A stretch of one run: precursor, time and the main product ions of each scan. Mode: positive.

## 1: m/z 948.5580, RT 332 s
{"data": [[300.155, 19], [381.252, 13], [413.241, 28], [498.292, 100], [499.297, 27], [509.311, 14], [523.324, 15], [608.374, 29], [609.381, 14], [612.408, 59], [613.410, 21], [711.405, 55], [712.402, 20], [774.463, 68], [775.466, 28], [810.474, 25], [811.477, 13], [839.537, 33], [840.538, 15], [895.528, 57], [896.531, 28], [897.538, 13]]}

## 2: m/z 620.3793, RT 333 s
{"data": [[211.146, 4], [287.945, 4], [289.942, 7], [290.925, 3], [291.940, 3], [331.954, 11], [333.947, 4], [351.960, 8], [353.957, 5], [373.963, 5], [393.971, 21], [395.967, 4], [413.978, 12], [415.970, 15], [455.987, 17], [457.983, 6], [475.993, 22], [477.988, 38], [540.005, 100], [541.008, 11], [558.017, 34], [559.014, 4]]}

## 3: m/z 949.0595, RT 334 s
{"data": [[282.146, 19], [300.156, 19], [381.250, 27], [413.235, 39], [498.288, 80], [499.302, 22], [523.320, 24], [539.316, 40], [608.382, 48], [610.379, 21], [612.407, 100], [613.404, 27], [711.400, 58], [712.405, 36], [774.470, 60], [776.461, 25], [810.471, 44], [839.528, 31], [839.556, 34], [840.539, 29], [895.529, 71], [896.530, 32]]}

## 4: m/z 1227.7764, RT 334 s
{"data": [[136.075, 7], [147.046, 11], [148.098, 9], [211.152, 6], [242.152, 18], [256.134, 10], [257.123, 22], [369.212, 10], [409.277, 8], [440.251, 12], [452.291, 11], [454.261, 19], [455.249, 8], [468.275, 7], [512.289, 9], [553.339, 6], [588.391, 9], [610.364, 29], [611.374, 13], [695.403, 7], [1028.517, 8], [1227.774, 100]]}

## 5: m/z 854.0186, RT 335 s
{"data": [[286.141, 21], [296.196, 32], [300.157, 40], [381.250, 30], [384.227, 17], [385.208, 22], [399.224, 25], [413.239, 50], [470.261, 35], [484.273, 46], [498.292, 100], [499.296, 24], [509.307, 27], [523.324, 22], [608.375, 25], [612.408, 83], [613.412, 32], [634.395, 16], [697.387, 23], [711.403, 54], [712.415, 18], [782.444, 30]]}

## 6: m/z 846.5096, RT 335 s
{"data": [[272.123, 20], [296.199, 22], [381.246, 42], [385.205, 49], [398.237, 13], [424.250, 16], [470.259, 100], [471.264, 33], [484.279, 16], [509.306, 44], [510.307, 15], [594.361, 33], [595.365, 15], [598.323, 19], [612.407, 73], [613.412, 26], [683.374, 70], [684.380, 23], [722.418, 16], [782.434, 27], [825.517, 31], [826.531, 18]]}

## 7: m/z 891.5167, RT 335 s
{"data": [[300.154, 47], [330.150, 16], [412.258, 12], [413.238, 54], [415.203, 47], [416.202, 13], [437.194, 29], [498.290, 62], [499.301, 15], [512.306, 53], [543.258, 17], [610.363, 17], [612.419, 11], [642.329, 16], [646.361, 100], [647.361, 25], [660.376, 11], [711.400, 18], [725.418, 35], [770.382, 11], [824.495, 22], [873.488, 29]]}

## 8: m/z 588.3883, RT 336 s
{"data": [[102.097, 33], [130.090, 35], [148.100, 100], [149.101, 9], [181.101, 8], [183.119, 8], [211.148, 11], [215.176, 25], [223.150, 13], [225.127, 8], [225.165, 21], [235.149, 24], [236.153, 12], [237.165, 9], [251.142, 15], [253.159, 53], [254.162, 17], [275.175, 17], [377.284, 11], [395.297, 8], [405.275, 11], [423.291, 12]]}

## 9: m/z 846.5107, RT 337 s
{"data": [[215.179, 23], [286.143, 27], [296.198, 39], [300.154, 24], [313.192, 19], [381.248, 34], [385.206, 42], [399.223, 51], [413.241, 23], [424.266, 20], [470.259, 100], [471.268, 25], [484.273, 35], [509.303, 48], [594.362, 43], [598.397, 24], [612.408, 46], [683.376, 59], [684.377, 25], [722.425, 19], [782.443, 38], [825.520, 21]]}

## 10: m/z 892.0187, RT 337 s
{"data": [[296.195, 16], [300.156, 49], [330.145, 15], [381.251, 14], [413.239, 56], [414.240, 16], [415.202, 31], [498.293, 75], [499.294, 27], [512.310, 36], [543.260, 13], [612.409, 23], [626.352, 15], [646.358, 100], [647.363, 29], [711.407, 34], [725.417, 33], [726.417, 14], [810.468, 16], [824.491, 16], [873.490, 21], [874.494, 17]]}

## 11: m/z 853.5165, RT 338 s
{"data": [[296.197, 46], [300.154, 35], [381.249, 53], [385.207, 52], [399.222, 34], [413.241, 40], [470.262, 66], [471.263, 23], [484.276, 94], [485.273, 24], [498.291, 48], [509.310, 37], [523.322, 26], [608.376, 31], [612.409, 100], [613.411, 34], [683.374, 53], [684.372, 22], [697.394, 29], [711.401, 30], [782.444, 23], [811.503, 20]]}

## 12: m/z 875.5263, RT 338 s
{"data": [[296.197, 29], [300.155, 57], [381.248, 37], [413.240, 87], [498.292, 100], [499.295, 25], [509.309, 22], [512.307, 83], [513.314, 18], [523.322, 24], [608.378, 62], [609.380, 19], [614.391, 46], [626.371, 19], [628.404, 26], [711.402, 57], [712.407, 21], [725.416, 26], [810.472, 24], [824.488, 18], [835.504, 29], [841.519, 19]]}

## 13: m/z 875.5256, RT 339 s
{"data": [[296.198, 28], [300.155, 49], [381.247, 39], [399.221, 19], [412.254, 19], [413.240, 81], [484.275, 18], [498.290, 74], [499.294, 27], [509.309, 25], [512.307, 100], [513.310, 27], [523.322, 19], [608.380, 53], [609.380, 18], [614.386, 53], [615.392, 23], [628.397, 19], [711.403, 35], [725.423, 39], [835.504, 20], [841.514, 20]]}

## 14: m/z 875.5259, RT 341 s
{"data": [[296.197, 15], [300.156, 26], [381.249, 19], [399.221, 18], [413.239, 48], [414.243, 14], [484.275, 20], [498.291, 100], [499.294, 28], [509.309, 13], [523.322, 13], [608.377, 21], [614.386, 34], [628.403, 53], [629.406, 20], [634.391, 18], [711.403, 34], [712.403, 13], [725.418, 32], [726.421, 15], [841.512, 16], [855.529, 20]]}

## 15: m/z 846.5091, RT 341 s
{"data": [[215.179, 53], [286.140, 26], [296.195, 43], [300.157, 26], [381.247, 43], [399.220, 67], [412.254, 22], [413.235, 37], [470.263, 29], [484.274, 98], [485.278, 31], [498.293, 49], [509.303, 31], [523.322, 25], [584.371, 51], [598.392, 53], [608.384, 34], [612.335, 29], [697.389, 100], [698.394, 28], [796.465, 33], [811.502, 32]]}

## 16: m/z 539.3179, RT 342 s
{"data": [[101.080, 8], [102.080, 6], [114.060, 15], [128.074, 5], [162.057, 14], [163.061, 6], [183.149, 8], [197.131, 5], [200.144, 6], [210.125, 7], [211.141, 6], [214.120, 12], [214.155, 8], [242.115, 100], [243.119, 13], [256.130, 18], [257.116, 9], [270.143, 10], [324.226, 8], [341.183, 26], [342.186, 9], [369.212, 5]]}

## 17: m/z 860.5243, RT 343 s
{"data": [[286.139, 19], [296.197, 28], [300.155, 15], [381.249, 43], [385.206, 31], [399.223, 36], [413.241, 22], [470.260, 36], [484.275, 100], [485.278, 21], [498.292, 33], [509.308, 24], [523.324, 26], [608.376, 35], [612.406, 87], [613.410, 23], [697.390, 64], [698.392, 25], [736.439, 15], [796.458, 30], [797.464, 16], [839.535, 30]]}

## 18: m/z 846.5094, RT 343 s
{"data": [[215.178, 18], [282.142, 23], [296.197, 42], [300.157, 55], [381.247, 43], [398.238, 17], [399.220, 21], [413.238, 67], [484.272, 22], [498.289, 100], [499.297, 25], [509.307, 41], [584.377, 43], [585.380, 18], [594.361, 41], [598.394, 44], [599.390, 21], [612.410, 29], [697.393, 38], [711.406, 46], [796.462, 18], [797.486, 27]]}

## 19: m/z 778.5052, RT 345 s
{"data": [[184.074, 1], [211.148, 1], [292.130, 1], [300.154, 1], [338.139, 1], [368.255, 1], [381.257, 1], [413.235, 1], [421.240, 1], [433.286, 1], [498.288, 1], [510.323, 1], [520.306, 1], [548.306, 1], [633.399, 1], [748.495, 1], [760.502, 3], [761.503, 1], [774.510, 1], [775.503, 1], [776.493, 2], [778.507, 100]]}

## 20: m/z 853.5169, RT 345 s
{"data": [[296.197, 20], [300.156, 29], [381.249, 32], [412.255, 13], [413.238, 45], [414.242, 10], [498.292, 100], [499.295, 27], [509.309, 16], [523.324, 25], [584.376, 69], [585.378, 24], [608.377, 39], [609.382, 12], [625.368, 9], [626.351, 13], [711.405, 61], [712.409, 23], [736.438, 21], [810.475, 27], [811.502, 47], [812.507, 20]]}

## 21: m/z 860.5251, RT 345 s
{"data": [[286.140, 15], [296.198, 24], [300.155, 23], [381.248, 22], [399.224, 27], [413.240, 34], [484.275, 17], [498.292, 100], [499.296, 24], [509.309, 18], [594.362, 17], [606.359, 20], [612.407, 37], [613.411, 19], [626.353, 11], [683.446, 15], [711.404, 47], [712.407, 16], [810.475, 16], [811.490, 13], [825.519, 21], [833.491, 15]]}

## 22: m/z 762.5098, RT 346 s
{"data": [[184.075, 1], [617.397, 1], [744.502, 1], [760.494, 1], [762.510, 100]]}

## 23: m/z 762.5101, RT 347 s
{"data": [[184.075, 2], [447.293, 1], [617.402, 1], [744.499, 1], [760.492, 1], [762.510, 100]]}

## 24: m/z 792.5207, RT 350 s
{"data": [[104.111, 1], [184.074, 2], [211.146, 1], [447.297, 1], [534.322, 1], [562.323, 1], [647.414, 1], [762.520, 1], [772.495, 1], [774.507, 2], [775.511, 1], [777.504, 1], [790.516, 3], [792.522, 100]]}

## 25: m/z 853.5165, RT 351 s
{"data": [[296.195, 34], [300.155, 32], [381.248, 32], [399.223, 36], [413.238, 43], [484.275, 100], [485.279, 26], [509.308, 42], [594.362, 42], [595.365, 16], [598.392, 53], [599.393, 17], [612.337, 27], [612.407, 78], [613.409, 31], [697.388, 93], [698.393, 32], [722.419, 21], [796.456, 43], [797.460, 19], [825.521, 57], [826.526, 25]]}

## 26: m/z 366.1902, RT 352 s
{"data": [[95.091, 4], [112.044, 3], [123.084, 9], [138.022, 100], [138.095, 43], [139.025, 6], [140.037, 4], [154.053, 13], [156.032, 41], [157.035, 3], [198.115, 7], [206.084, 4], [224.094, 12], [234.078, 6], [234.113, 31], [235.117, 4], [242.103, 38], [243.105, 4], [244.117, 3], [252.088, 10], [270.097, 6], [320.184, 5]]}

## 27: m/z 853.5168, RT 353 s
{"data": [[296.196, 30], [300.155, 46], [381.249, 37], [399.224, 21], [413.239, 64], [484.276, 54], [498.291, 68], [499.294, 21], [509.307, 46], [594.361, 44], [598.391, 32], [612.337, 19], [612.407, 100], [613.410, 36], [697.388, 72], [698.391, 30], [711.405, 22], [722.421, 20], [796.458, 41], [797.465, 16], [825.520, 42], [826.524, 18]]}

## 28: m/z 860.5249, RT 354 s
{"data": [[282.145, 16], [296.196, 31], [300.155, 52], [381.249, 43], [413.238, 70], [414.242, 15], [484.276, 38], [498.291, 49], [509.308, 22], [523.323, 32], [608.376, 50], [609.379, 17], [612.341, 17], [612.407, 100], [613.411, 34], [697.388, 79], [698.391, 29], [736.436, 22], [796.458, 41], [797.460, 20], [839.537, 52], [840.541, 27]]}

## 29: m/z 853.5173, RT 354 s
{"data": [[286.140, 19], [296.197, 33], [300.156, 27], [381.248, 46], [399.224, 65], [413.239, 46], [470.260, 19], [484.278, 53], [498.291, 81], [499.294, 24], [509.308, 49], [594.362, 44], [598.393, 41], [612.408, 100], [613.411, 34], [697.388, 76], [698.394, 26], [711.404, 30], [722.420, 19], [796.457, 31], [811.494, 22], [825.519, 34]]}

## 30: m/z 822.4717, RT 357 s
{"data": [[101.076, 3], [128.075, 5], [228.134, 6], [256.129, 96], [257.131, 13], [258.134, 2], [280.166, 1], [298.176, 6], [299.181, 1], [313.186, 5], [327.202, 5], [328.205, 2], [355.196, 100], [356.198, 21], [357.197, 2], [369.211, 3], [370.196, 2], [383.229, 7], [440.248, 50], [441.252, 13], [442.254, 1], [454.265, 2]]}

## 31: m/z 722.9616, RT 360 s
{"data": [[128.074, 4], [211.145, 6], [215.176, 17], [256.129, 69], [257.132, 8], [266.150, 3], [284.160, 12], [324.227, 19], [325.230, 4], [341.216, 8], [369.212, 100], [370.215, 19], [371.218, 3], [383.228, 3], [409.280, 33], [410.282, 7], [454.264, 63], [455.268, 16], [456.270, 3], [579.349, 3], [692.434, 12], [693.436, 5]]}

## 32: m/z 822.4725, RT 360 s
{"data": [[101.077, 2], [128.075, 5], [214.157, 1], [228.135, 2], [242.149, 3], [256.129, 100], [257.132, 13], [258.134, 2], [284.160, 5], [327.202, 3], [341.217, 9], [342.220, 1], [355.197, 2], [369.212, 86], [370.215, 18], [371.218, 2], [454.265, 47], [455.268, 11], [456.272, 2]]}

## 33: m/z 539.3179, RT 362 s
{"data": [[100.082, 2], [101.077, 11], [128.074, 13], [145.102, 2], [182.132, 1], [183.115, 3], [199.147, 1], [200.140, 4], [210.126, 2], [228.135, 10], [229.140, 1], [256.129, 100], [257.132, 12], [258.134, 2], [309.189, 2], [310.176, 2], [327.201, 5], [355.198, 25], [356.200, 4], [454.264, 4], [455.268, 1]]}

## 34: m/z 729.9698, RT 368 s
{"data": [[101.077, 4], [128.074, 5], [211.146, 8], [215.177, 24], [256.130, 100], [257.133, 13], [280.164, 4], [298.176, 21], [324.228, 29], [325.231, 5], [327.202, 4], [341.218, 7], [369.212, 92], [370.216, 18], [383.228, 49], [384.231, 11], [409.280, 47], [410.283, 11], [454.265, 78], [455.268, 20], [706.451, 14], [707.454, 6]]}

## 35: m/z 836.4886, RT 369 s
{"data": [[101.078, 3], [211.146, 4], [228.135, 6], [256.129, 100], [257.131, 11], [296.196, 20], [298.177, 4], [325.184, 3], [341.217, 7], [353.218, 3], [369.212, 77], [370.215, 15], [381.247, 14], [383.226, 4], [438.271, 10], [454.265, 41], [455.268, 10], [509.311, 3], [523.324, 19], [608.377, 13], [612.407, 5], [736.430, 5]]}

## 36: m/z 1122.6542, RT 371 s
{"data": [[286.139, 5], [300.155, 12], [399.223, 16], [413.239, 24], [414.244, 6], [484.276, 21], [485.278, 6], [498.291, 100], [499.294, 25], [626.352, 14], [711.404, 98], [712.407, 38], [713.408, 7], [810.472, 47], [811.476, 23], [895.527, 69], [896.530, 37], [897.534, 9], [952.545, 8], [1037.599, 9], [1038.605, 5], [1122.656, 15]]}

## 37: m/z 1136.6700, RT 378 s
{"data": [[300.155, 13], [413.238, 31], [414.242, 7], [498.291, 8], [512.306, 100], [513.309, 26], [514.313, 5], [640.366, 9], [641.368, 4], [725.419, 51], [726.422, 21], [727.424, 5], [824.488, 28], [825.491, 12], [826.492, 3], [909.542, 41], [910.545, 21], [911.544, 7], [966.560, 5], [1051.620, 6], [1052.620, 4], [1136.669, 10]]}

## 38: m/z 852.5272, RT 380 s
{"data": [[270.145, 20], [296.196, 25], [381.248, 31], [383.228, 49], [384.230, 9], [412.254, 13], [468.281, 100], [469.284, 26], [509.307, 19], [523.324, 27], [596.340, 15], [608.376, 39], [609.380, 11], [612.408, 81], [613.411, 25], [681.393, 84], [682.395, 31], [736.436, 17], [780.463, 32], [781.465, 15], [839.535, 44], [840.539, 20]]}

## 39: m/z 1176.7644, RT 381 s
{"data": [[257.114, 4], [298.212, 2], [324.228, 3], [370.196, 14], [371.200, 3], [409.279, 14], [410.283, 4], [468.280, 2], [469.265, 42], [470.268, 11], [471.271, 2], [483.281, 2], [553.334, 5], [554.318, 100], [555.321, 30], [556.323, 6], [568.333, 4], [877.542, 3], [878.547, 1], [962.594, 14], [963.597, 8], [964.601, 2]]}

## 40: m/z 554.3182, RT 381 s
{"data": [[100.082, 4], [101.073, 2], [102.060, 12], [128.074, 20], [185.166, 3], [197.130, 2], [211.144, 1], [215.140, 5], [229.118, 1], [239.103, 1], [243.135, 5], [256.130, 6], [257.113, 100], [258.117, 11], [259.122, 2], [298.181, 1], [324.226, 1], [342.202, 8], [343.201, 2], [370.197, 23], [371.200, 5], [469.266, 4]]}

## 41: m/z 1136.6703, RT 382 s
{"data": [[300.155, 15], [412.253, 3], [413.239, 33], [414.242, 7], [498.291, 100], [499.294, 28], [500.298, 4], [626.349, 15], [627.352, 5], [725.419, 95], [726.421, 37], [727.426, 9], [824.488, 39], [825.491, 19], [826.494, 5], [909.542, 60], [910.545, 32], [911.548, 8], [966.564, 6], [1051.619, 9], [1052.623, 5], [1136.672, 16]]}

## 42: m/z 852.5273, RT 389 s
{"data": [[270.144, 25], [296.197, 34], [381.248, 47], [383.227, 67], [384.228, 14], [398.244, 13], [468.281, 57], [469.286, 15], [482.296, 100], [483.299, 29], [509.307, 45], [594.361, 40], [595.370, 13], [608.379, 18], [612.408, 74], [613.410, 21], [695.408, 71], [696.414, 24], [722.422, 14], [794.477, 24], [825.520, 35], [826.520, 18]]}

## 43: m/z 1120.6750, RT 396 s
{"data": [[270.146, 18], [284.164, 14], [341.180, 23], [383.229, 36], [397.244, 30], [454.268, 29], [482.297, 100], [483.297, 24], [484.306, 11], [496.312, 99], [497.313, 31], [498.295, 16], [667.374, 21], [709.427, 85], [710.428, 35], [711.422, 13], [752.430, 29], [808.494, 34], [809.496, 24], [837.486, 31], [893.549, 51], [894.556, 26]]}

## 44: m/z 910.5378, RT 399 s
{"data": [[300.155, 5], [413.239, 9], [414.241, 2], [498.291, 11], [499.293, 3], [512.307, 11], [513.309, 4], [626.420, 2], [634.389, 2], [648.404, 5], [649.410, 2], [725.421, 7], [726.424, 4], [739.437, 5], [740.443, 2], [824.492, 3], [875.536, 4], [907.534, 11], [908.034, 14], [908.522, 12], [909.017, 8], [910.538, 100]]}

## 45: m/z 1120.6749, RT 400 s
{"data": [[284.160, 19], [397.243, 35], [398.245, 7], [412.250, 4], [482.297, 100], [483.299, 29], [484.298, 5], [496.313, 5], [498.294, 4], [610.355, 11], [709.424, 67], [710.428, 27], [711.428, 8], [725.424, 4], [808.496, 23], [809.494, 13], [893.547, 29], [894.549, 16], [895.542, 5], [950.575, 4], [1035.626, 4], [1120.680, 8]]}

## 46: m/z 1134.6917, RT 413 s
{"data": [[184.075, 7], [284.160, 16], [383.228, 10], [397.244, 40], [413.236, 10], [482.296, 31], [496.311, 100], [497.317, 24], [498.293, 13], [499.289, 7], [512.303, 10], [709.426, 37], [710.422, 16], [711.418, 8], [723.441, 11], [725.431, 8], [808.494, 24], [809.503, 7], [824.501, 8], [893.548, 27], [894.548, 15], [1134.688, 7]]}

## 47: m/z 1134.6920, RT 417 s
{"data": [[284.160, 20], [397.244, 41], [398.248, 6], [482.296, 100], [483.300, 23], [484.302, 6], [496.312, 8], [498.294, 4], [610.353, 12], [611.357, 5], [709.425, 75], [710.427, 30], [711.431, 5], [808.495, 25], [809.502, 11], [810.496, 4], [893.549, 33], [894.551, 20], [895.551, 3], [950.571, 4], [1050.650, 3], [1134.694, 8]]}

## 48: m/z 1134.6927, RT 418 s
{"data": [[284.162, 15], [285.163, 6], [397.243, 47], [398.245, 6], [482.297, 100], [483.298, 23], [496.313, 22], [497.310, 5], [498.292, 5], [610.350, 10], [611.370, 4], [709.422, 72], [710.429, 36], [711.432, 7], [808.494, 29], [809.498, 12], [810.485, 5], [893.553, 47], [894.553, 21], [895.552, 7], [1049.648, 6], [1134.685, 6]]}

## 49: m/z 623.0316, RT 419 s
{"data": [[125.997, 5], [183.152, 5], [211.146, 17], [296.196, 17], [331.953, 12], [351.960, 10], [373.966, 5], [381.247, 9], [393.971, 22], [413.976, 17], [415.971, 14], [455.985, 21], [457.984, 6], [475.994, 23], [477.989, 37], [540.005, 100], [541.008, 11], [558.017, 30], [619.439, 26], [620.442, 37], [621.446, 10], [623.032, 98]]}

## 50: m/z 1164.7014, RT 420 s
{"data": [[282.143, 3], [300.157, 15], [301.159, 2], [413.240, 33], [414.242, 6], [498.283, 2], [512.306, 100], [513.310, 31], [514.316, 3], [612.364, 3], [640.364, 8], [641.370, 4], [739.434, 49], [740.439, 21], [741.444, 5], [838.494, 19], [839.508, 10], [923.559, 28], [924.564, 12], [925.564, 5], [980.573, 3], [1164.687, 5]]}

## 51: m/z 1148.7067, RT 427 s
{"data": [[284.163, 15], [397.243, 31], [398.250, 8], [413.244, 2], [496.313, 100], [497.315, 24], [498.321, 5], [512.307, 2], [624.378, 6], [723.441, 42], [724.444, 16], [725.437, 3], [822.512, 13], [823.510, 6], [824.514, 3], [907.565, 22], [908.571, 12], [909.554, 4], [964.582, 3], [1063.668, 3], [1064.653, 3], [1148.718, 4]]}

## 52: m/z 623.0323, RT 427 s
{"data": [[125.996, 5], [211.147, 9], [245.937, 5], [287.948, 6], [289.943, 6], [296.197, 10], [324.228, 5], [331.950, 11], [333.951, 5], [351.961, 8], [391.973, 5], [393.970, 20], [413.977, 13], [415.972, 17], [455.988, 18], [457.986, 7], [475.992, 26], [477.989, 44], [540.005, 99], [541.006, 14], [558.015, 35], [623.031, 100]]}

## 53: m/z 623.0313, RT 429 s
{"data": [[125.996, 4], [211.146, 6], [289.944, 10], [290.929, 4], [291.937, 5], [331.954, 12], [333.949, 5], [351.959, 10], [352.943, 5], [353.955, 5], [393.970, 23], [395.964, 4], [413.977, 18], [415.971, 14], [455.987, 20], [457.982, 6], [475.994, 23], [477.988, 41], [540.006, 100], [541.014, 11], [558.017, 32], [623.032, 87]]}

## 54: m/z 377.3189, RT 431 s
{"data": [[107.091, 7], [121.108, 3], [142.081, 5], [149.136, 15], [155.089, 3], [157.104, 100], [158.108, 10], [159.119, 57], [160.121, 6], [171.120, 16], [173.133, 3], [183.118, 5], [196.123, 3], [197.134, 11], [199.150, 5], [209.134, 3], [211.153, 4], [223.152, 3], [251.180, 6], [252.186, 5], [253.194, 4], [377.318, 61]]}

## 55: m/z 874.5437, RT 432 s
{"data": [[284.160, 33], [296.196, 35], [300.156, 43], [381.248, 58], [397.245, 51], [413.239, 74], [482.297, 73], [483.301, 23], [496.312, 26], [498.292, 92], [499.293, 29], [509.308, 24], [512.312, 41], [608.372, 21], [610.385, 26], [612.408, 100], [613.408, 34], [626.427, 22], [709.430, 28], [711.398, 31], [725.419, 42], [839.541, 25]]}

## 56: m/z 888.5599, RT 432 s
{"data": [[284.161, 47], [296.197, 24], [300.156, 34], [381.249, 49], [397.244, 69], [413.239, 61], [482.296, 62], [496.313, 93], [498.293, 34], [509.307, 25], [512.307, 100], [513.312, 24], [537.339, 22], [612.408, 36], [622.392, 34], [626.421, 69], [627.421, 23], [709.429, 38], [723.439, 25], [725.420, 24], [739.432, 24], [867.565, 28]]}

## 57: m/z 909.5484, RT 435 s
{"data": [[284.167, 29], [296.195, 19], [300.155, 39], [397.246, 31], [413.237, 70], [414.240, 20], [449.303, 29], [465.295, 27], [496.310, 86], [497.311, 26], [498.286, 26], [512.306, 78], [513.316, 30], [526.322, 22], [648.403, 56], [649.407, 20], [725.411, 28], [725.445, 21], [739.430, 42], [740.430, 20], [889.550, 30], [909.553, 100]]}

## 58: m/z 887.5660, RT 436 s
{"data": [[284.161, 33], [296.197, 21], [300.158, 15], [381.250, 25], [397.243, 54], [398.251, 13], [413.241, 25], [426.268, 15], [496.313, 100], [497.313, 25], [498.293, 20], [509.308, 17], [510.324, 17], [512.308, 32], [537.340, 15], [612.406, 22], [622.393, 21], [626.425, 40], [627.430, 16], [723.441, 33], [724.446, 14], [867.569, 15]]}

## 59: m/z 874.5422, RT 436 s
{"data": [[284.158, 23], [296.195, 35], [300.156, 65], [381.246, 36], [397.244, 21], [412.254, 22], [413.239, 60], [414.247, 16], [482.294, 24], [496.313, 20], [498.292, 100], [499.296, 23], [509.300, 16], [512.305, 42], [523.322, 30], [608.377, 31], [610.389, 23], [612.407, 58], [613.409, 19], [711.413, 23], [725.420, 31], [839.540, 21]]}

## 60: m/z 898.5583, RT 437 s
{"data": [[282.144, 12], [296.195, 14], [300.156, 29], [381.250, 23], [397.244, 12], [413.238, 48], [414.241, 17], [496.316, 28], [497.318, 11], [498.293, 16], [509.311, 12], [512.309, 100], [513.311, 31], [612.409, 49], [613.417, 15], [626.420, 16], [648.405, 14], [667.418, 11], [697.463, 14], [739.436, 33], [740.438, 18], [838.498, 16]]}

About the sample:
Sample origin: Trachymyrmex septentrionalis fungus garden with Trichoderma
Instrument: impact
Material: fungus garden
Treatment: Trichoderma sp. JKS1921
Extract: dichloromethane-methanol 2:1
Study: Trachymyrmex septentrionalis fungus garden colonized with Trichoderma sp JKS1879 JKS1921 and JKS1884
Keywords: Fungus garden, Trichoderma
